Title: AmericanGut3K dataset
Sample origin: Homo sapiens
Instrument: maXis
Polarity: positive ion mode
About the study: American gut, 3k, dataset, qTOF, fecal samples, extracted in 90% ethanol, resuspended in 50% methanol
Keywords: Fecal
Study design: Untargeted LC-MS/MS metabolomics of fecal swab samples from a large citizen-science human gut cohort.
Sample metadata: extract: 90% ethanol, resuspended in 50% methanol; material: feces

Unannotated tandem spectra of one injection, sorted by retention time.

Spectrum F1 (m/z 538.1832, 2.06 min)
301.0895  2, 344.1401  37, 345.1425  8, 362.1507  100, 363.1524  18, 364.1579  2, 538.1817  33

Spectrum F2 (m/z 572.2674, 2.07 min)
133.0597  17, 155.0786  13, 198.0801  10, 205.1039  14, 244.0932  14, 254.1490  27, 272.1534  10, 329.1840  26, 342.7781  12, 572.2676  100

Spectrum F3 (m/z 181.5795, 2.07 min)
85.0850  38, 113.9608  100, 117.0504  48, 141.9573  38, 150.9408  62, 153.0454  54, 159.9701  71, 173.0706  67

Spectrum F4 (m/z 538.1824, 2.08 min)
301.0871  2, 316.1100  3, 344.1404  32, 345.1442  7, 362.1505  100, 363.1528  17, 364.1541  2, 538.1846  27

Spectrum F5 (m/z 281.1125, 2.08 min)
120.0793  100, 121.0840  13, 132.0654  12, 144.0801  7, 146.0936  6, 166.0860  44, 167.0894  14, 235.1068  34, 236.1108  7, 281.1097  52

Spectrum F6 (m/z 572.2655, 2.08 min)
133.0599  7, 154.0508  6, 188.0645  8, 196.0540  7, 244.0918  10, 254.1490  7, 272.1608  11, 329.1876  22, 570.2518  7, 572.2698  100

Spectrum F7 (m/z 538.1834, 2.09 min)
301.0854  2, 316.1108  2, 344.1396  30, 345.1443  6, 362.1503  100, 363.1545  20, 364.1545  3, 538.1829  24

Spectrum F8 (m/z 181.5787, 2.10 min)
97.9693  54, 113.9645  100, 123.9641  42, 141.9537  31, 143.9723  42, 144.9764  56, 149.0637  37, 153.0441  46, 167.0622  46, 173.0696  41

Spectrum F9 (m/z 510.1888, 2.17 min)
171.0768  9, 189.0868  11, 277.0995  7, 278.1003  9, 301.1168  10, 314.1570  7, 334.1557  100, 335.1571  23, 471.1706  6, 510.1843  62

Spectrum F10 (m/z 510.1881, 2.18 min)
189.0828  4, 190.0823  4, 277.0987  9, 286.1360  4, 301.1144  11, 314.1495  4, 334.1556  76, 335.1600  16, 471.1864  5, 510.1859  100

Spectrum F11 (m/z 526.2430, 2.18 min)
189.0828  10, 286.1013  6, 286.1403  16, 329.1613  11, 432.7007  7, 456.2011  7, 488.7286  7, 499.2249  10, 523.2220  10, 526.2461  100

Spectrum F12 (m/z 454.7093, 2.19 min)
86.0588  4, 127.0870  4, 186.0873  9, 233.1090  5, 247.0851  8, 261.1012  16, 262.1067  15, 277.1299  100, 278.1330  17, 453.1638  31

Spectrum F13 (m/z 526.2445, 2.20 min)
129.1038  10, 173.0517  7, 189.0832  6, 286.1428  20, 287.1519  10, 306.0014  8, 329.1533  7, 427.1501  6, 523.2032  9, 526.2453  100

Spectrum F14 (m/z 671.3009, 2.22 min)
171.0720  7, 173.0910  19, 228.0929  12, 230.1122  29, 385.1729  10, 400.1803  100, 401.1869  15, 417.1917  10, 499.2207  8, 671.3010  84

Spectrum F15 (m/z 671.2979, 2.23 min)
173.0919  23, 228.0972  25, 230.1131  12, 287.1374  12, 339.1624  8, 358.1981  9, 400.1788  73, 401.1856  17, 543.7077  8, 671.2950  100

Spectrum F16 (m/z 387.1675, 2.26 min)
124.0732  25, 125.0042  37, 130.0564  16, 176.0477  21, 197.1513  16, 270.0848  17, 279.1169  18, 315.1469  100, 316.1556  23, 357.0972  22

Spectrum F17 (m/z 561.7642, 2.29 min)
122.0604  10, 143.0793  12, 189.0891  10, 290.1366  18, 357.1755  12, 410.1861  10, 489.2365  10, 499.2242  16, 559.2452  10, 561.7604  100

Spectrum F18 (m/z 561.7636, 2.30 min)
143.0810  7, 171.0773  10, 211.1134  7, 245.0774  7, 301.1168  12, 329.1554  8, 357.1697  10, 387.1866  8, 499.2273  9, 561.7607  100

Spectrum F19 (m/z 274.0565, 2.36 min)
80.0482  100, 126.0114  39, 139.0303  18, 140.0140  7, 142.0075  15, 145.0737  9, 156.0099  9, 167.0264  34, 210.0273  8, 211.0162  28

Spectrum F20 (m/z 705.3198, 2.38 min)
189.0854  40, 229.1168  12, 266.1140  18, 286.1396  58, 287.1539  15, 335.1747  15, 420.1902  15, 537.2667  37, 538.2665  17, 705.3217  100

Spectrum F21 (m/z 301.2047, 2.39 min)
89.0587  26, 133.0847  26, 177.1119  13, 195.1212  3, 239.1478  3, 283.1739  100, 284.1778  13, 285.1789  2

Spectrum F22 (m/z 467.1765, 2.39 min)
120.0798  4, 123.0647  9, 230.1123  8, 259.1024  4, 261.0934  7, 275.1139  7, 276.1167  5, 291.1443  100, 292.1465  14, 467.1780  56

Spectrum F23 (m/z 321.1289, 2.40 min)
175.0836  3, 245.0916  3, 261.1317  5, 319.1348  100, 321.1320  12

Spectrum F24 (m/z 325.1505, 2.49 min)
148.0487  6, 179.1166  12, 181.0841  54, 182.0885  7, 207.1057  15, 262.1539  6, 278.1481  18, 280.1674  22, 281.1754  8, 325.1512  100

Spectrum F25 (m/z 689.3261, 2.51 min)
266.1121  19, 267.1198  13, 270.1444  82, 335.1746  14, 392.1835  13, 420.1855  15, 424.2188  18, 517.2396  21, 608.7970  13, 689.3251  100

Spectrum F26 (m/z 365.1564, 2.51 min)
89.0564  4, 185.1005  5, 189.0474  5, 210.0148  5, 228.1663  5, 250.1734  5, 262.1511  4, 331.0577  5, 363.1623  46, 365.1548  100

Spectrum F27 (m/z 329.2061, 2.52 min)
89.0592  90, 133.0851  100, 134.0882  10, 177.1119  33, 178.1124  5, 221.1384  7, 239.1496  7, 283.1765  8, 327.2003  76, 329.2094  4

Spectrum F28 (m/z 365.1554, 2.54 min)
305.1559  9, 306.1611  3, 363.0971  2, 363.1613  100, 365.1590  21

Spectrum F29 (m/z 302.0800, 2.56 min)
100.0975  9, 117.0488  5, 125.0227  33, 126.0240  5, 131.0620  100, 155.0819  7, 256.0843  9, 283.1658  5, 300.1131  5, 302.0784  72

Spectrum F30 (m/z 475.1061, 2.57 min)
76.0198  13, 126.0092  31, 142.0041  13, 143.0267  65, 144.0292  18, 195.0312  17, 273.0667  18, 356.0494  100, 473.1045  15, 475.1046  99

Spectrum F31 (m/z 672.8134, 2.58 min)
155.0798  14, 173.0925  6, 286.1349  17, 383.1979  14, 438.2290  5, 440.2242  5, 441.2187  7, 525.2112  5, 664.3178  7, 672.8100  100

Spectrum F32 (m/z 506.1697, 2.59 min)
86.0781  14, 145.0634  37, 146.0654  11, 173.0952  100, 174.0994  13, 185.0943  16, 191.1039  46, 215.1016  15, 331.1162  20, 506.1638  53

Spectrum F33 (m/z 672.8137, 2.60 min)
116.0689  15, 171.0765  27, 173.0918  14, 245.1065  13, 268.1294  17, 286.1370  23, 369.1690  13, 383.1919  19, 586.7199  11, 672.8182  100

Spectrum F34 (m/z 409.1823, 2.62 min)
203.0878  2, 274.1114  3, 288.1549  2, 295.1214  2, 305.1523  2, 371.2150  2, 398.1036  2, 407.1920  28, 407.2471  2, 409.1839  100

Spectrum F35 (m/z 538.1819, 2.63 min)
261.1024  38, 316.1398  15, 318.1601  43, 344.1366  15, 347.1275  12, 360.1438  8, 362.1522  100, 363.1507  40, 516.1602  10, 538.1841  76

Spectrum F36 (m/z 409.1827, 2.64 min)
88.0399  2, 128.1018  2, 172.0692  2, 189.0830  3, 349.1808  2, 371.2125  3, 383.9472  2, 389.2209  2, 407.1884  51, 409.1831  100

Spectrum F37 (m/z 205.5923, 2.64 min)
96.0874  8, 139.0501  23, 145.0150  20, 147.0811  6, 161.0652  100, 163.0263  16, 174.0691  6, 183.0775  75, 189.0428  11, 195.0548  9

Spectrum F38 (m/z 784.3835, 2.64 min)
127.0860  13, 169.1318  14, 189.0901  14, 197.1263  21, 226.1554  13, 260.1345  14, 369.2102  26, 416.1764  17, 426.2314  21, 784.3799  100

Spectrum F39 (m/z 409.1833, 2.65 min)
349.1804  11, 407.1890  100, 409.1838  42

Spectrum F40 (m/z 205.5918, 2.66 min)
119.0012  15, 139.0478  13, 145.0200  13, 146.0593  8, 148.0564  11, 159.0803  10, 161.0647  57, 163.0275  37, 181.0340  17, 183.0762  100

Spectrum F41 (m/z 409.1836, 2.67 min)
349.1837  10, 350.1840  3, 407.1877  100, 409.1821  14

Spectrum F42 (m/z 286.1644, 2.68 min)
128.0729  8, 144.0619  16, 154.0471  9, 172.0320  9, 172.0605  100, 173.0597  13, 233.1261  5, 241.1602  15, 269.1460  7, 286.1631  23

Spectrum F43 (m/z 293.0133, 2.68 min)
218.0704  7, 230.1184  16, 231.1178  16, 257.1053  12, 261.0927  17, 262.1028  8, 275.1145  15, 276.1165  7, 291.1434  100, 293.0120  45

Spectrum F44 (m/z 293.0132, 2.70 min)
123.0666  14, 131.0335  18, 233.0975  9, 246.0929  9, 247.1245  14, 261.0995  14, 264.1017  11, 276.1156  12, 291.1390  31, 293.0099  100

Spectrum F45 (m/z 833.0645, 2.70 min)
271.0325  4, 293.0136  100, 294.0131  10, 295.0105  7, 311.0234  2, 563.0409  15, 564.0435  5, 565.0320  3

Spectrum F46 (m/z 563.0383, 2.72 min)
141.0126  4, 141.0554  5, 197.7638  5, 293.0121  100, 294.0178  20, 295.0083  8, 311.0222  17, 338.9751  5, 560.2806  8, 560.3199  6

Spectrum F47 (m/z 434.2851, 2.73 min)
89.0588  41, 133.0850  43, 134.0873  3, 177.1106  21, 221.1367  5, 265.1624  4, 415.2531  100, 416.2565  21, 417.2585  5, 432.2800  33

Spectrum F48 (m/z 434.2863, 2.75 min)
89.0588  36, 133.0850  38, 177.1113  19, 221.1376  6, 327.2022  3, 371.2250  3, 415.2536  100, 416.2561  18, 417.2599  5, 432.2807  28

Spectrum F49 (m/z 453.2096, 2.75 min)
130.0707  1, 183.0754  1, 221.0512  2, 246.0937  3, 387.8921  2, 393.2051  3, 394.2152  2, 415.2115  2, 451.2143  40, 453.2096  100

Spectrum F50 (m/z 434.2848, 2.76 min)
89.0587  31, 133.0847  37, 177.1107  18, 221.1370  5, 327.2001  4, 371.2255  3, 415.2530  100, 416.2572  17, 417.2604  5, 432.2794  31

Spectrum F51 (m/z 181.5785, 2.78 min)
95.9710  60, 99.9699  82, 131.0125  100, 133.0350  60, 139.9654  56, 142.9643  60, 155.9725  69, 159.9688  89, 163.0306  80, 174.0343  60

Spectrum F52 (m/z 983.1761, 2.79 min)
261.1033  16, 262.1100  4, 316.1444  2, 318.1057  2, 318.1602  30, 319.1636  5, 362.1506  100, 363.1536  16

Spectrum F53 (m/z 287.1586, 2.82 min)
85.0383  32, 113.0389  7, 121.1022  9, 127.0740  11, 139.1074  7, 174.0983  6, 227.9895  7, 269.1614  9, 270.0972  7, 287.1613  100

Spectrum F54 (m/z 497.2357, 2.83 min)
110.0648  3, 215.1365  3, 255.1159  3, 301.1022  3, 302.0994  3, 306.1301  2, 314.1709  3, 435.2606  2, 495.2369  18, 497.2379  100

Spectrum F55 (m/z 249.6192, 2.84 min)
89.0575  16, 145.0155  19, 161.0638  21, 163.0251  15, 183.0762  28, 189.0436  35, 205.0903  52, 207.0517  17, 227.1035  100, 233.0670  32

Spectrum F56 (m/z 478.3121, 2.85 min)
89.0591  48, 133.0849  50, 134.0882  3, 177.1112  24, 221.1385  6, 371.2267  3, 459.2793  100, 460.2837  22, 461.2858  6, 476.3064  50

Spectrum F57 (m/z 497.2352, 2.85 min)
229.0970  2, 245.1299  2, 272.1559  4, 360.1091  2, 405.1839  2, 426.4107  2, 445.9846  2, 494.2561  2, 495.2405  32, 497.2353  100

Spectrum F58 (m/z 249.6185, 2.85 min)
145.0168  28, 161.0654  29, 163.0261  29, 174.0714  15, 183.0770  22, 189.0406  24, 205.0896  24, 207.0552  23, 227.1035  100, 233.0699  28

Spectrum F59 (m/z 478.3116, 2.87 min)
89.0587  45, 133.0847  47, 177.1115  21, 221.1351  8, 371.2252  3, 415.2564  3, 459.2795  100, 460.2829  20, 461.2827  5, 476.3060  50

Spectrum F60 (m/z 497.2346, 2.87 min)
437.2346  8, 495.2416  100, 497.2371  41

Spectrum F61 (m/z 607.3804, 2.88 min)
169.1326  31, 197.1269  44, 213.1221  67, 214.1245  10, 296.1961  51, 312.1922  5, 367.2697  6, 395.2647  23, 396.2654  7, 607.3834  100

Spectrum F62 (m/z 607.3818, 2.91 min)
169.1323  23, 197.1284  31, 198.1326  4, 213.1223  62, 214.1249  6, 296.1967  30, 297.1992  6, 395.2639  28, 396.2692  7, 607.3828  100

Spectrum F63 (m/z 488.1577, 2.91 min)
166.0111  5, 181.0303  100, 182.0328  12, 223.0752  29, 312.1256  46, 313.1283  11, 314.1260  9, 473.2620  11, 474.2561  9, 488.1595  35

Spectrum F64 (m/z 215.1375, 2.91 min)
83.0472  6, 130.0632  7, 149.9370  6, 154.0213  6, 155.1053  25, 162.1119  6, 170.0971  4, 174.0174  11, 196.1063  4, 215.1358  100

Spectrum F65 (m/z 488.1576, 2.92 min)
181.0307  43, 183.0473  8, 223.0748  17, 225.0933  13, 296.0684  100, 312.1262  64, 313.1275  13, 314.1329  9, 473.2520  13, 488.1562  38

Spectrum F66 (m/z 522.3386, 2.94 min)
89.0589  39, 133.0848  42, 177.1114  22, 221.1369  7, 265.1629  5, 503.3062  100, 504.3099  23, 505.3113  5, 520.3329  88, 522.3377  6

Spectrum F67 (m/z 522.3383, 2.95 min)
89.0589  37, 133.0849  41, 177.1114  18, 221.1359  6, 265.1635  4, 503.3055  100, 504.3082  21, 505.3128  5, 520.3318  90, 522.3348  5

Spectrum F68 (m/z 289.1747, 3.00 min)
85.0408  9, 114.0891  9, 153.9834  10, 161.0973  9, 181.0695  8, 196.1452  11, 210.1535  8, 258.1075  11, 287.0099  8, 289.1763  100

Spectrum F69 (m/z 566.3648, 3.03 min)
89.0590  36, 133.0850  36, 177.1107  16, 221.1364  4, 265.1643  3, 547.3322  72, 548.3359  18, 549.3378  5, 564.3588  100, 566.3635  7

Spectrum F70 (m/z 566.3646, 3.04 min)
89.0588  22, 133.0846  24, 177.1114  12, 221.1376  5, 265.1642  2, 547.3328  64, 548.3357  16, 549.3373  5, 564.3585  100, 566.3649  6

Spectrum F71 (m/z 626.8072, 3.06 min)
86.0583  15, 132.0666  18, 143.0797  37, 171.0762  48, 245.1113  100, 302.1351  77, 303.1391  20, 571.2732  43, 623.0336  76, 624.0327  56

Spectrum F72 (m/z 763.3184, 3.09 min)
195.1377  3, 199.0206  22, 284.0720  2, 293.0774  8, 389.1978  2, 390.1432  14, 391.1471  2, 393.1510  100, 394.1554  24, 395.1580  3

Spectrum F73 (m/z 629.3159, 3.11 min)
132.0669  4, 171.0776  5, 245.1158  9, 246.1129  4, 256.1027  4, 286.1389  5, 293.0767  4, 302.1299  8, 627.3159  28, 629.3170  100

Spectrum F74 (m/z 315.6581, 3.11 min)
145.0169  16, 161.0659  14, 189.0419  15, 207.0545  13, 227.1053  14, 233.0711  25, 240.1178  10, 277.0951  13, 293.1452  23, 315.6582  100

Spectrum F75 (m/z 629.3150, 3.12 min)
171.0765  3, 205.1384  2, 245.1118  5, 302.1433  3, 569.3147  10, 570.3240  3, 571.2767  3, 627.2308  3, 627.3198  100, 629.3162  37

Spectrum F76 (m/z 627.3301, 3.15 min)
245.1111  4, 245.9361  4, 263.1257  3, 542.0185  4, 569.3112  18, 571.2703  5, 623.0283  6, 624.0284  24, 625.0335  5, 627.3213  100

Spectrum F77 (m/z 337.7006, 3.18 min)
89.0583  61, 133.0843  100, 144.0760  80, 145.0188  33, 166.0872  66, 183.0786  23, 207.0540  30, 227.1028  32, 233.0677  43, 277.0921  26

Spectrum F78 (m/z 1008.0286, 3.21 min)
213.1221  100, 214.1237  26, 270.1850  12, 312.1781  13, 318.1839  10, 485.0935  10, 558.1645  11, 593.0147  10, 793.2928  17, 962.4373  13

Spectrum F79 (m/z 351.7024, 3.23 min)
89.0587  100, 90.0614  15, 131.0669  13, 133.0848  62, 144.0765  64, 166.0905  54, 177.1110  29, 188.1004  32, 199.0911  11, 210.1154  22

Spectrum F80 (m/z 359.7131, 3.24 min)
89.0586  100, 133.0845  44, 144.0779  35, 166.0875  24, 177.1106  22, 188.1028  35, 210.1162  22, 261.1046  14, 318.1668  20, 351.2026  18

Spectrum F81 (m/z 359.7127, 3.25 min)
89.0581  100, 133.0835  42, 144.0754  65, 166.0898  47, 188.1020  40, 200.1755  34, 210.1140  57, 232.1242  39, 318.1662  60, 351.1958  64

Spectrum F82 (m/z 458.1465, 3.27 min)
180.0480  6, 191.0495  6, 246.0931  28, 247.0987  7, 264.1038  26, 265.1064  4, 282.1153  100, 283.1179  10, 456.2539  4, 458.1472  50

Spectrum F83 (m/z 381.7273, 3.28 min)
89.0578  100, 133.0853  79, 144.0767  43, 166.0874  39, 177.1099  44, 188.1035  44, 210.1172  27, 232.1313  21, 254.1395  24, 373.2145  89

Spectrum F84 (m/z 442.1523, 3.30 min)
218.0616  4, 232.0760  4, 233.0876  12, 248.1095  78, 249.1116  11, 266.1200  80, 267.1224  14, 268.1029  5, 440.1335  4, 442.1519  100

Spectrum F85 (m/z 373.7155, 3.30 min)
89.0577  100, 122.0283  15, 122.0625  24, 133.0826  41, 144.0744  56, 166.0845  40, 177.1083  45, 188.1029  30, 210.1163  28, 221.1373  19

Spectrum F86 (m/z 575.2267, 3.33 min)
141.0166  13, 194.1286  10, 195.1385  9, 196.0132  11, 223.0725  15, 284.0725  19, 293.0769  57, 302.0838  15, 390.1435  100, 391.1451  15

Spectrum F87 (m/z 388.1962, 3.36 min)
111.0426  10, 141.0164  21, 153.0903  42, 159.0277  10, 194.0646  10, 195.1362  100, 196.1405  10, 262.0784  6, 284.0725  10, 388.1958  7

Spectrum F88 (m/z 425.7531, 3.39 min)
89.0593  100, 133.0850  72, 144.0779  20, 166.0926  38, 177.1131  54, 188.1042  73, 210.1187  22, 221.1351  20, 232.1300  23, 417.2423  26

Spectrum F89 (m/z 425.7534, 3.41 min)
89.0577  51, 133.0853  100, 144.0748  24, 166.0913  33, 177.1093  48, 188.1070  33, 210.1151  15, 221.1346  29, 417.2401  85, 417.7381  19

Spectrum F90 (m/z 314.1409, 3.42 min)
105.0684  3, 122.0266  12, 133.0643  38, 134.0664  3, 151.0736  100, 152.0775  15, 175.0815  3, 175.1106  11, 193.1199  38, 194.1311  5

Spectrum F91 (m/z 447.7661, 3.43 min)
89.0580  100, 133.0849  94, 166.0874  34, 177.1138  27, 188.1033  27, 210.1130  38, 232.1292  39, 254.1405  27, 439.2488  54, 439.7558  29

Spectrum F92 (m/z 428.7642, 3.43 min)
80.0535  16, 89.0575  58, 102.0678  13, 124.0774  22, 131.0692  23, 133.0839  100, 155.0975  23, 177.1107  55, 221.1375  26, 265.1646  15

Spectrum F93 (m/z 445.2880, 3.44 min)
89.0583  100, 133.0868  92, 144.0754  43, 166.0915  37, 177.1098  65, 188.1039  49, 210.1134  33, 428.2545  32, 436.7739  52, 439.2581  47

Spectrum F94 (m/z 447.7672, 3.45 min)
89.0592  76, 133.0849  71, 177.1104  71, 188.1028  19, 210.1157  21, 221.1397  23, 243.1515  19, 254.1380  17, 429.1977  23, 439.2593  100

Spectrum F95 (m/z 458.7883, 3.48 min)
89.0581  98, 133.0849  100, 144.0761  18, 155.0986  18, 166.0907  15, 177.1118  49, 210.1165  22, 221.1378  18, 243.1507  15, 457.2322  20

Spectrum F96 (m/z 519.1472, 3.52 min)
207.0648  11, 208.0703  3, 229.0472  6, 303.1219  3, 340.1075  13, 341.1118  3, 343.1146  100, 344.1171  20, 377.0894  7, 519.1479  73

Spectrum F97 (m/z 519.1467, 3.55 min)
207.0638  6, 229.0463  8, 340.1049  6, 343.1139  100, 344.1163  18, 345.1244  4, 516.2859  14, 516.7882  6, 517.2866  4, 519.1494  71

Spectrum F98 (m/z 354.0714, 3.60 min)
110.0551  10, 115.0716  9, 126.0574  10, 138.0524  24, 139.0632  12, 170.0253  23, 185.0501  17, 306.0652  11, 338.3938  9, 354.0734  100

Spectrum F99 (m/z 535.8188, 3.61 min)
89.0593  51, 133.0846  73, 149.0226  21, 177.1123  29, 193.0493  100, 237.0765  37, 519.2440  37, 527.3035  51, 527.8073  35, 535.8199  45

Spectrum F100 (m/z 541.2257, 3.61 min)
133.0847  2, 173.1310  3, 177.1133  2, 325.1754  2, 534.7919  3, 538.2010  3, 538.2960  50, 538.8002  25, 539.2993  15, 541.2266  100
